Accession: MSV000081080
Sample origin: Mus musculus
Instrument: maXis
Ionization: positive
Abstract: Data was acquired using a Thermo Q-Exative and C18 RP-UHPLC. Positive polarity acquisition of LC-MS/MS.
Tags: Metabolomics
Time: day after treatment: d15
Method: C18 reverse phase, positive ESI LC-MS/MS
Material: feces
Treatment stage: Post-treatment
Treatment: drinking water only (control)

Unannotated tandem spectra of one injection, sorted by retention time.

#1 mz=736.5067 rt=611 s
99.0792   22; 117.0916   28; 133.0879   26; 175.1351   51; 177.1160   22; 367.2350   22;
381.2421   22; 389.2534   27; 447.2999   26; 468.3098   23; 489.3210   23; 519.3365   24;
679.4709   28; 736.5037   999

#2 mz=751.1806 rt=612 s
115.0764   30; 117.0916   49; 349.1891   43; 389.2483   38; 409.2699   30; 438.2916   32;
447.2924   53; 476.8012   40; 505.3334   42; 563.3804   42; 592.3853   29; 621.4269   36;
737.5078   35; 751.1805   999

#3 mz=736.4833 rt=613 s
115.0723   32; 117.0890   51; 133.0813   27; 175.1297   28; 313.1891   30; 367.2150   28;
396.2326   29; 438.2772   31; 447.2862   43; 467.2985   27; 512.3183   31; 541.3406   29;
679.4540   28; 736.4816   999

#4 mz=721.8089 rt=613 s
108.0837   22; 115.0734   31; 117.0892   47; 133.0841   21; 175.1312   26; 233.1725   22;
388.2365   27; 447.2841   27; 482.3013   23; 491.3117   22; 505.3285   24; 533.3370   25;
709.4573   20; 721.8068   999

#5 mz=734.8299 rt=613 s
99.0787   684; 117.0889   824; 233.1718   556; 371.2359   761; 389.2432   999; 454.2741   601;
461.2818   599; 467.3008   628; 541.3308   716; 563.3666   646; 621.4110   543; 711.4374   571;
731.1302   561; 731.8084   701

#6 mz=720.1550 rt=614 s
115.0741   647; 117.0890   999; 175.1305   641; 186.1231   529; 377.2104   467; 403.2419   577;
432.2624   859; 433.2705   550; 438.2833   616; 447.2862   651; 461.2803   472; 490.3047   536;
505.3251   538; 621.4144   544

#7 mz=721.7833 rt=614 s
117.0850   29; 175.1240   25; 233.1622   19; 380.2242   19; 389.2335   18; 409.2440   20;
432.2534   23; 447.2701   27; 461.2664   20; 505.3073   23; 519.3040   28; 563.3460   18;
621.3903   19; 721.7828   999

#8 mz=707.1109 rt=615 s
115.0686   28; 117.0841   78; 157.1142   28; 175.1252   29; 359.2001   29; 389.2330   34;
395.2277   36; 402.2364   28; 419.2407   38; 447.2700   41; 477.2766   32; 497.2963   36;
679.4296   37; 707.1085   999

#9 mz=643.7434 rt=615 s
87.0396   42; 108.0799   53; 115.0709   39; 117.0845   77; 313.1825   61; 389.2289   61;
402.2366   51; 438.2683   38; 447.2710   63; 489.2969   52; 491.2933   35; 505.3111   49;
563.3473   59; 643.7359   999

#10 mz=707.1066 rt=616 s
108.0782   22; 117.0838   50; 133.0794   26; 157.1135   29; 175.1243   48; 233.1626   24;
380.2242   28; 389.2283   35; 410.2335   21; 447.2679   33; 505.3097   24; 621.3795   20;
679.4232   33; 707.1052   999

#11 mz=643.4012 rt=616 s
117.0834   46; 351.2043   31; 375.2149   32; 380.2206   30; 389.2301   54; 433.2510   41;
438.2692   28; 447.2688   49; 489.3005   28; 491.2916   29; 505.3073   37; 563.3502   34;
607.3712   36; 643.3985   999

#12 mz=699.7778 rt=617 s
117.0847   999; 175.1235   617; 177.1028   564; 233.1647   530; 333.1708   577; 380.2260   602;
381.2141   768; 410.2350   703; 439.2559   542; 447.2648   700; 468.2723   700; 475.2846   534;
526.3119   567; 563.3444   566

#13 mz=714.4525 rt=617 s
117.0845   999; 133.0793   850; 377.1950   783; 389.2283   936; 403.2278   703; 409.2433   674;
435.2303   660; 438.2592   602; 447.2689   638; 461.2682   742; 490.2858   816; 505.3043   659;
548.3257   821; 577.8367   652

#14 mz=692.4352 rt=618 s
99.0749   31; 108.0797   37; 115.0702   40; 117.0844   69; 175.1238   75; 255.1451   31;
371.2199   28; 389.2302   49; 417.2362   37; 446.2599   34; 447.2705   44; 505.3081   54;
621.3856   45; 692.4295   999

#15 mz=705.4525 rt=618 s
117.0839   999; 333.1699   478; 352.1950   515; 389.2274   549; 410.2341   588; 439.2560   523;
447.2695   857; 468.2735   588; 497.2932   653; 505.3069   508; 563.3470   541; 621.3837   517;
679.4239   613; 681.4026   494

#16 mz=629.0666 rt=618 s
99.0766   52; 117.0837   85; 175.1241   75; 351.2025   50; 380.2236   50; 389.2306   97;
438.2654   56; 447.2660   102; 505.3081   83; 525.3323   45; 563.3438   46; 564.3588   48;
621.3879   64; 629.0588   999

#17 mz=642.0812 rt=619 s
115.0702   525; 186.1116   683; 313.1780   527; 375.2171   598; 389.2298   999; 431.2562   499;
433.2547   781; 447.2660   857; 460.2692   591; 505.3080   715; 563.3463   534; 607.3724   786;
608.3804   509; 621.3849   628

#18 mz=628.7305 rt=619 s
117.0847   45; 157.1154   32; 380.2236   32; 389.2288   66; 390.2355   34; 409.2489   47;
438.2641   52; 438.7712   33; 447.2698   88; 496.3020   37; 505.3081   68; 563.3461   52;
621.3843   44; 628.7276   999

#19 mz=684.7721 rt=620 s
117.0842   637; 175.1241   676; 388.2259   738; 389.2328   840; 417.2442   787; 438.2658   576;
446.2637   648; 446.7601   617; 447.2698   664; 463.2664   999; 475.2794   700; 475.7834   699;
504.2984   852; 505.3081   799

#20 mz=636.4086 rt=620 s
117.0845   999; 233.1624   578; 331.1922   684; 373.2226   571; 375.2176   883; 389.2349   926;
409.2466   742; 431.2617   514; 438.2647   682; 447.2729   701; 460.2767   601; 491.2921   565;
505.3088   931; 621.3852   614

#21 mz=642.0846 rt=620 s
117.0852   619; 157.1158   470; 186.1165   737; 375.2187   708; 389.2311   882; 402.2414   631;
431.2556   483; 438.2617   452; 447.2685   721; 489.2916   661; 549.3318   657; 563.3451   490;
607.3712   487; 621.3848   999

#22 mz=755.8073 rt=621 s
133.0787   48; 186.1167   32; 395.2370   24; 402.7506   29; 409.7418   23; 410.2445   25;
439.2571   32; 454.7653   24; 483.2861   24; 505.3136   23; 511.3114   29; 707.1143   32;
707.7709   42; 755.8070   999

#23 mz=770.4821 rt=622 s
117.0867   100; 157.1155   39; 175.1258   41; 313.1810   40; 367.2028   40; 389.2290   43;
447.2688   38; 479.2527   35; 505.2995   62; 534.3188   34; 599.8611   47; 679.4316   45;
692.4344   42; 770.4814   999

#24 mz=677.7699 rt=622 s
117.0869   38; 175.1262   23; 186.1147   21; 313.1875   24; 366.2144   25; 380.2299   27;
389.2393   20; 424.2538   25; 447.2763   43; 477.2847   31; 505.3159   34; 563.3531   21;
621.3928   25; 677.7677   999

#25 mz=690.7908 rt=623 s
175.1261   505; 347.1915   506; 389.2372   572; 438.2706   507; 446.2701   643; 447.2771   999;
463.2735   415; 475.2866   579; 504.3078   503; 505.3147   514; 533.3290   418; 563.3549   580;
621.3990   612; 679.4404   727

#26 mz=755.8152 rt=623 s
99.0776   27; 117.0871   39; 175.1260   30; 233.1695   27; 363.1837   30; 373.2210   27;
389.2414   29; 563.3605   30; 606.3687   34; 621.3975   38; 677.4191   30; 679.4345   29;
711.4263   26; 755.8136   999

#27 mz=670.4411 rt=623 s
117.0868   819; 175.1270   506; 380.2281   642; 389.2416   498; 409.2493   608; 419.2456   530;
424.2550   629; 438.2703   593; 447.2769   999; 453.2741   533; 467.2897   560; 477.2851   593;
482.2952   589; 505.3155   631

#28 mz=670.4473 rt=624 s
117.0884   493; 361.2100   615; 389.2444   525; 395.2398   999; 409.2542   462; 419.2514   588;
424.2596   722; 438.2749   536; 447.2807   434; 453.2841   589; 467.2957   534; 477.2928   772;
482.3026   685; 511.3208   536

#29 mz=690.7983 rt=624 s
117.0877   572; 388.2363   541; 389.2419   572; 409.2554   619; 446.2686   883; 447.2815   999;
475.2923   663; 504.3112   641; 505.3217   634; 533.3268   521; 563.3588   669; 679.4455   500;
687.4302   598; 687.7739   555

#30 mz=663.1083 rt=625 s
108.0828   68; 115.0712   57; 117.0890   91; 157.1185   104; 175.1301   102; 233.1689   51;
389.2433   67; 438.2751   75; 447.2818   62; 505.3221   52; 593.3702   53; 607.3823   61;
621.4036   66; 663.1000   999

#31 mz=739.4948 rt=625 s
117.0893   999; 389.2391   727; 431.2660   802; 439.2658   757; 447.2823   986; 461.2806   751;
461.7770   746; 475.2895   724; 490.3015   828; 505.3247   754; 519.8215   679; 563.3625   690;
735.8178   690; 736.1442   770

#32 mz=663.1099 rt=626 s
108.0851   34; 331.2044   28; 351.2177   28; 389.2455   42; 419.2592   27; 431.2794   29;
447.2874   53; 460.2909   45; 489.3015   32; 505.3228   28; 518.3353   38; 563.3679   37;
621.4101   62; 663.1051   999

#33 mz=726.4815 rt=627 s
115.0738   24; 175.1307   21; 313.1971   19; 375.2332   18; 381.2303   21; 391.2260   20;
395.2456   18; 419.2529   18; 424.2686   20; 433.2692   22; 475.2931   17; 497.3108   23;
677.7879   25; 726.4822   999

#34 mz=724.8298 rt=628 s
108.0842   738; 117.0895   783; 186.1233   722; 191.1250   772; 233.1714   756; 389.2456   874;
410.2540   711; 439.2716   776; 447.2862   714; 467.3044   762; 468.2933   999; 505.3283   925;
677.7855   957; 721.8013   881

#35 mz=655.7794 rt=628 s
117.0906   531; 373.2325   685; 380.2426   558; 389.2448   663; 409.2595   688; 431.2713   999;
433.2701   773; 438.2791   660; 447.2877   702; 467.3011   555; 489.3181   678; 496.8220   597;
505.3273   698; 563.3625   565

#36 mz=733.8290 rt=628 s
117.0889   628; 175.1319   593; 186.1221   621; 319.1697   593; 409.2602   796; 432.2653   713;
438.2795   586; 447.2871   819; 461.2855   772; 505.3271   815; 519.3215   572; 677.4393   999;
677.7861   598; 678.1266   652

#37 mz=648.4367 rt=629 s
108.0841   63; 117.0881   62; 157.1196   53; 255.1550   44; 313.1912   49; 380.2403   69;
389.2455   64; 409.2601   63; 438.2865   44; 447.2892   95; 467.2994   79; 505.3291   84;
621.4105   86; 648.4330   999

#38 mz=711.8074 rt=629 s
117.0903   36; 380.2383   25; 395.2519   26; 405.2383   29; 409.2618   27; 417.2588   25;
446.2813   25; 447.2852   29; 475.2985   33; 504.3163   25; 533.3408   27; 563.3646   29;
709.4578   29; 711.8068   999

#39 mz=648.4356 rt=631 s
117.0906   48; 175.1312   35; 313.1960   27; 380.2435   41; 389.2480   59; 409.2616   37;
438.2837   29; 447.2883   56; 467.3042   41; 496.3263   36; 505.3287   75; 563.3716   30;
621.4144   38; 648.4340   999

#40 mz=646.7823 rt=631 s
175.1318   455; 313.1945   583; 331.2075   428; 371.2368   473; 380.2435   509; 389.2463   857;
409.2614   793; 438.2827   865; 447.2866   878; 467.3042   503; 496.3231   435; 505.3288   999;
563.3687   870; 621.4088   755

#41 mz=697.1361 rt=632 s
342.2124   31; 409.2661   46; 424.2678   35; 438.2822   29; 447.2880   35; 477.3005   31;
482.8159   35; 505.3283   29; 511.8324   30; 535.3400   26; 563.3726   26; 648.1031   29;
679.4536   32; 697.1340   999

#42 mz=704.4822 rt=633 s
99.0784   881; 117.0904   811; 351.2213   710; 389.2463   896; 409.2632   879; 417.2595   999;
446.2832   941; 447.2881   841; 475.3018   738; 504.3176   831; 563.3688   793; 648.0961   924;
648.4321   954; 648.7699   698

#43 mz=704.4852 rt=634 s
117.0905   583; 380.2436   479; 388.2398   489; 405.2426   700; 417.2606   736; 445.2761   642;
446.2829   565; 447.2889   724; 496.3164   606; 504.3272   485; 648.1052   985; 648.4423   999;
648.7747   477; 679.4474   548

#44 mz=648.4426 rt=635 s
313.1994   23; 371.2403   23; 380.2492   33; 389.2503   33; 409.2665   38; 438.2893   42;
447.2932   48; 467.3063   28; 496.3296   24; 505.3340   31; 563.3760   28; 621.4193   33;
645.6754   20; 648.4424   999

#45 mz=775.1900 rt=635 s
117.0928   44; 173.0945   52; 389.2482   79; 409.2658   44; 454.2851   50; 467.3091   45;
518.3413   44; 525.3515   45; 665.4547   54; 696.8054   39; 697.1434   41; 726.4894   47;
769.8593   44; 775.1886   999

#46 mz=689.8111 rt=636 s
115.0751   681; 117.0912   856; 157.1242   659; 233.1739   961; 389.2497   772; 395.2531   824;
409.2689   650; 424.2702   672; 438.7873   700; 453.2910   844; 467.3075   887; 477.3006   760;
482.3169   777; 511.3375   999

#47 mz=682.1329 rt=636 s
108.0852   42; 117.0890   49; 137.1044   36; 175.1356   51; 233.1729   36; 313.1989   37;
389.2519   65; 447.2889   47; 467.3044   36; 489.3187   41; 505.3350   35; 563.3751   47;
679.4698   57; 682.1308   999

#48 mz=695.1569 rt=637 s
389.2523   834; 395.2525   999; 409.2669   654; 419.2654   748; 424.2786   833; 438.2877   768;
453.2965   783; 467.3084   799; 511.3378   714; 535.3494   774; 621.4218   724; 648.4387   744;
679.4636   664; 693.2054   748

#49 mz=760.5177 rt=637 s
157.1216   30; 175.1341   24; 380.2518   35; 403.2497   37; 433.2725   24; 447.2957   32;
489.3190   24; 504.3319   33; 563.3776   27; 565.3643   32; 697.4707   29; 709.4692   27;
712.1601   24; 760.5165   999

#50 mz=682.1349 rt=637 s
108.0869   31; 313.2000   34; 373.2399   28; 380.2467   40; 389.2522   39; 409.2644   35;
431.2850   25; 431.7787   26; 438.2874   51; 447.2946   50; 505.3349   30; 563.3778   38;
679.4601   31; 682.1318   999

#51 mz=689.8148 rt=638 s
117.0914   738; 233.1793   770; 395.2530   999; 409.2690   733; 419.2652   779; 424.2730   601;
431.2858   722; 433.2783   615; 438.2888   981; 447.2943   842; 453.2988   779; 489.3222   790;
511.3365   822; 621.4175   654

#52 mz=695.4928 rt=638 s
117.0913   711; 175.1372   691; 389.2513   596; 419.2637   688; 424.2748   841; 447.2971   999;
453.2964   902; 467.3098   708; 505.3368   682; 563.3816   735; 621.4213   678; 679.4661   946;
693.2149   691; 693.4614   582

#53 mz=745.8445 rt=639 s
389.2519   28; 410.2565   30; 424.2728   25; 431.2921   24; 447.2960   36; 460.3000   24;
468.3039   31; 555.3700   28; 569.3908   24; 623.4077   28; 697.1415   57; 697.4857   49;
697.8118   30; 745.8444   999

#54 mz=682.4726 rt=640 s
117.0924   23; 373.2400   25; 375.2387   26; 402.2639   23; 402.7673   29; 409.2685   27;
431.2832   27; 438.2928   22; 447.2978   37; 467.3125   26; 489.3244   23; 563.3828   27;
679.4728   23; 682.4729   999

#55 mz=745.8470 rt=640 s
438.7979   20; 439.2867   28; 445.2820   20; 447.2962   22; 477.3083   21; 497.8233   25;
505.3444   23; 563.3830   25; 621.4286   23; 679.4708   24; 697.4853   35; 723.5003   28;
737.5094   35; 745.8480   999

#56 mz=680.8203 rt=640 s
373.2472   626; 389.2549   926; 402.2647   923; 431.2839   999; 433.2835   744; 438.2940   754;
460.3058   952; 489.3287   622; 491.3227   741; 496.3369   701; 505.3387   778; 563.3823   691;
621.4259   922; 665.4545   696

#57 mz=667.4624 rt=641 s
117.0926   42; 186.1272   32; 331.2107   51; 380.2489   31; 389.2562   35; 409.2706   51;
438.2918   40; 447.2981   61; 467.3135   51; 505.3410   61; 525.3524   32; 563.3867   49;
621.4299   50; 667.4618   999

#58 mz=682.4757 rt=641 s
117.0928   28; 175.1362   18; 351.2296   18; 380.2494   20; 389.2570   23; 431.2863   22;
433.2834   27; 447.3034   25; 505.3451   22; 518.3525   22; 665.4553   18; 679.4698   24;
680.4705   20; 682.4764   999

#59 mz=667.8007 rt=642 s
175.1343   25; 186.1258   23; 313.2034   24; 371.2468   25; 380.2519   34; 389.2592   32;
409.2738   44; 438.2944   53; 447.2995   47; 496.3383   25; 505.3429   47; 563.3850   23;
621.4273   42; 667.7998   999

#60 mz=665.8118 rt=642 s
371.2466   405; 380.2533   456; 389.2567   898; 409.2709   737; 409.7761   546; 438.2960   906;
438.7954   564; 447.3011   541; 467.3152   405; 496.3372   525; 505.3450   999; 525.3607   504;
563.3859   738; 621.4278   795

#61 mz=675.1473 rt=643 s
117.0931   763; 373.2440   673; 375.2400   966; 389.2570   712; 402.2641   809; 409.2711   591;
431.2850   876; 438.2969   626; 460.3127   829; 489.3233   644; 491.3288   587; 496.3376   999;
505.3474   668; 547.3710   670

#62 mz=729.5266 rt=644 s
186.1326   446; 366.2390   477; 405.2528   470; 417.2747   426; 446.2989   498; 447.3041   850;
453.2978   413; 467.3181   733; 475.3163   540; 505.3449   500; 563.3907   446; 682.1454   691;
682.4777   987; 682.8119   999

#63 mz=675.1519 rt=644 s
117.0932   577; 380.7574   584; 402.2660   586; 402.7675   527; 409.2762   720; 430.2887   495;
433.2902   589; 438.2956   838; 447.3032   611; 460.3143   810; 460.8113   487; 467.3155   999;
489.3305   713; 507.3489   584

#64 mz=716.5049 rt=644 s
157.1276   39; 424.7866   40; 431.7985   33; 433.2852   33; 447.3015   55; 467.8254   44;
482.3277   46; 505.3500   34; 667.4640   53; 667.8077   94; 668.1384   109; 668.4699   49;
679.4786   50; 716.5052   999

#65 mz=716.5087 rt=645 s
117.0955   38; 157.1096   27; 361.2293   36; 419.2800   27; 438.3008   28; 447.3065   30;
453.8142   34; 505.3495   41; 511.8508   26; 667.4719   55; 667.8050   71; 668.1465   56;
668.4770   33; 716.5088   999

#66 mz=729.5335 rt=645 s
388.2540   999; 389.2625   656; 409.2780   886; 447.3102   650; 475.3219   896; 475.8237   757;
504.3459   909; 505.3501   792; 621.4396   654; 679.4857   669; 682.1527   663; 682.4885   665;
682.8145   857; 695.4727   658

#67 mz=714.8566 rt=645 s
157.1058   237; 366.2396   270; 380.2563   210; 419.2731   254; 447.3091   249; 482.3302   217;
505.3558   287; 540.3730   230; 540.8716   208; 667.4716   999; 667.8102   723; 668.1426   491;
668.4856   380; 679.4783   227

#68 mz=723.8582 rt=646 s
117.0932   406; 175.1385   367; 233.1825   265; 313.2030   334; 389.2596   357; 409.2688   317;
417.2753   510; 446.3005   340; 475.3186   348; 667.4723   883; 667.8063   999; 668.1346   727;
668.4729   428; 682.1461   520

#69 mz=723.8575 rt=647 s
133.0900   215; 175.1419   195; 186.1313   360; 409.2788   200; 446.3018   198; 447.3066   271;
475.3197   282; 562.3862   245; 667.4763   774; 667.8062   999; 668.1478   670; 668.4772   327;
682.1470   200; 682.4873   267

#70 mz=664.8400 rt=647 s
117.0945   418; 186.1297   417; 313.2104   427; 380.2563   519; 389.2651   987; 409.2784   796;
438.3031   710; 447.3086   999; 467.3235   705; 496.3434   566; 505.3490   819; 506.3553   357;
563.3958   710; 621.4414   786

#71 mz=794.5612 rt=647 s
99.0863   106; 117.0961   114; 432.2946   104; 467.3279   104; 483.3268   99; 498.1970   94;
570.3861   105; 599.4048   104; 717.1832   96; 731.8566   114; 745.8513   175; 746.1991   224;
746.5197   163; 794.5617   999

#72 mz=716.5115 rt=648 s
366.7433   24; 380.2592   26; 395.2633   39; 409.2790   29; 424.2884   27; 447.3094   31;
453.3065   36; 496.3423   29; 563.3992   25; 651.4524   23; 667.4842   21; 667.8123   34;
679.4866   22; 716.5122   999

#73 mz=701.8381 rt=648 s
117.0954   75; 371.2480   56; 389.2635   51; 431.2962   86; 438.7946   44; 448.3134   45;
467.3309   65; 467.8231   50; 496.3459   80; 563.3907   50; 621.4442   66; 682.1398   65;
682.4883   59; 701.8344   999

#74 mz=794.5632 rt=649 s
87.0461   110; 186.1314   98; 380.2614   85; 409.2872   83; 496.3456   71; 667.8109   87;
682.8264   123; 716.5092   120; 716.8423   111; 723.5216   70; 730.8574   77; 745.5216   83;
746.2011   83; 794.5617   999

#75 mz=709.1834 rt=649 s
108.0915   414; 117.0948   384; 175.1388   689; 380.2551   445; 380.7564   434; 389.2644   415;
409.2866   497; 467.3300   460; 482.3313   812; 482.8284   376; 511.3536   400; 667.4756   620;
667.8099   999; 668.1465   488

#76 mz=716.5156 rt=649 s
389.2672   20; 395.2705   29; 409.2879   19; 419.2773   26; 447.3108   22; 453.3127   24;
467.3272   20; 482.3317   33; 505.3562   22; 563.3943   23; 668.1487   21; 679.4854   20;
709.4998   20; 716.5159   999

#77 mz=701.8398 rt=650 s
117.0967   36; 371.2513   40; 373.2503   32; 380.2617   32; 402.2747   44; 409.2886   37;
431.2938   50; 433.2952   33; 447.3092   34; 489.3411   35; 496.3449   34; 665.4755   32;
679.4835   35; 701.8396   999

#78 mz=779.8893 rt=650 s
99.0832   49; 345.2252   59; 409.2849   57; 417.2759   54; 453.3069   66; 461.3040   86;
475.3242   57; 621.4413   50; 667.8144   73; 702.1716   55; 716.8464   77; 730.8535   54;
731.5217   66; 779.8939   999

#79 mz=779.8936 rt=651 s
99.0844   42; 186.1332   36; 403.2680   53; 410.2736   49; 467.3349   41; 496.3531   39;
505.3474   40; 519.3553   59; 548.3847   38; 555.3809   38; 577.9058   36; 635.4473   34;
679.4846   38; 779.8928   999

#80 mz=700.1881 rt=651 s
117.0958   729; 375.2484   999; 389.2698   727; 409.2831   752; 431.2948   742; 438.3046   704;
447.3148   943; 460.3228   830; 467.3301   911; 467.8281   713; 505.3579   659; 621.4395   706;
679.4853   900; 697.4863   691

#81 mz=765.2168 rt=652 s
175.1398   44; 186.1320   36; 406.2726   38; 409.7808   49; 431.8009   39; 439.2967   57;
482.3403   43; 613.4273   36; 681.4639   52; 716.1736   54; 716.5167   85; 716.8515   41;
717.5152   58; 765.2162   999

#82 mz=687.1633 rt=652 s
313.2123   50; 389.2679   126; 409.2846   66; 447.3135   53; 467.3246   77; 496.8450   48;
563.3922   78; 621.4413   55; 622.4359   47; 667.4846   77; 667.8077   93; 668.1589   86;
685.4777   63; 687.1645   999

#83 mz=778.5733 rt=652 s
151.0916   575; 175.1397   973; 186.1302   683; 209.1356   696; 215.1541   653; 345.7275   571;
389.2628   575; 439.3074   593; 447.3142   999; 504.8530   571; 505.3596   874; 519.3528   791;
667.4589   757; 731.1852   709

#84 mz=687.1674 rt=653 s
331.2208   52; 371.2583   47; 380.2606   41; 389.2680   61; 409.2828   69; 438.3054   67;
447.3105   69; 496.3508   40; 525.3661   41; 667.4816   54; 667.8177   58; 679.4966   45;
685.4768   59; 687.1661   999

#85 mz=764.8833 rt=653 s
117.0957   45; 274.1900   45; 352.2354   39; 402.2775   64; 409.2845   43; 439.2917   50;
467.3228   47; 468.3179   63; 496.3588   68; 563.4064   48; 716.1848   47; 716.5178   77;
716.8546   41; 764.8837   999

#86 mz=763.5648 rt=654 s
87.0501   364; 410.2741   381; 438.8028   456; 439.2959   351; 447.3092   353; 468.3273   404;
507.3371   471; 555.3934   408; 576.4121   355; 716.1887   999; 716.5239   930; 716.8569   416;
717.1854   528; 737.5289   355

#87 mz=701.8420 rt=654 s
117.0971   20; 375.2509   26; 380.2626   29; 389.2714   25; 409.2845   31; 431.3002   31;
433.2972   20; 438.3040   20; 447.3096   36; 460.3199   26; 467.3266   20; 491.3385   19;
621.4425   23; 701.8421   999

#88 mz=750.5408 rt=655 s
117.0958   43; 194.1286   27; 337.2265   35; 405.2673   31; 446.2962   29; 563.3911   33;
591.4059   29; 679.4915   31; 701.5079   59; 701.8457   97; 702.1740   107; 702.5096   41;
702.8384   37; 750.5429   999

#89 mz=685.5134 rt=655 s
175.1439   497; 371.2546   475; 380.2613   482; 389.2676   932; 409.2862   650; 438.3076   812;
447.3120   999; 467.3310   944; 496.3535   459; 525.3741   538; 563.4014   578; 621.4454   812;
679.4930   863; 680.4905   518

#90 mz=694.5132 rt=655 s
175.1412   942; 186.1310   952; 373.7493   653; 375.2542   663; 380.2635   653; 409.2828   773;
431.3010   656; 438.3033   682; 447.3155   776; 460.3189   649; 467.3329   999; 491.3416   776;
496.3522   826; 506.3597   753

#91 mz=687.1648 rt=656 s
380.2589   39; 389.2680   41; 409.2836   37; 438.3058   55; 447.3112   49; 467.3272   36;
467.8260   27; 496.3491   32; 505.3561   34; 554.3913   23; 563.3990   46; 621.4427   44;
679.4843   29; 687.1643   999
